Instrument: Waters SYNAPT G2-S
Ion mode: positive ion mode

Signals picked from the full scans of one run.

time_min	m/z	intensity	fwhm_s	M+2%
0.26	686.206	4.6e2	9	-
0.34	159.006	4.6e2	10	-
0.43	322.990	4.5e2	22	-
0.49	751.234	6.9e2	8	-
0.55	800.246	7.4e2	4	-
0.57	832.237	2.3e3	5	53
0.57	283.059	1.8e3	7	-
0.57	833.237	1.6e3	6	38
0.57	179.034	8.1e2	8	-
0.57	149.023	8.0e2	4	-
0.59	139.039	2.0e3	4	-
0.59	287.091	1.9e3	5	-
0.59	219.137	1.9e3	3	-
0.59	243.065	1.7e3	3	-
0.59	215.069	1.4e3	5	-
0.59	253.049	1.1e3	4	-
0.59	224.164	9.4e2	7	-
0.59	289.141	5.8e2	7	-
0.61	250.180	2.2e3	3	-
0.61	127.039	1.8e3	8	-
0.61	128.062	9.9e2	7	-
0.61	197.153	8.7e2	4	-
0.61	200.107	6.2e2	5	-
0.61	181.049	6.0e2	7	-
0.63	160.076	2.0e3	13	-
0.63	137.133	1.7e3	7	-
0.63	212.107	1.6e3	7	-
0.63	146.096	1.3e3	5	-
0.63	146.080	1.2e3	3	-
0.63	197.059	1.2e3	7	-
0.63	137.023	7.1e2	7	-
0.64	125.096	2.0e3	5	-
0.64	165.054	1.9e3	4	-
0.64	204.102	1.6e3	6	-
0.64	206.154	1.3e3	5	-
0.64	127.112	1.3e3	5	-
0.64	333.169	1.2e3	8	-
0.64	351.180	1.0e3	5	-
0.64	147.067	7.3e2	5	-
0.64	198.148	5.0e2	5	-
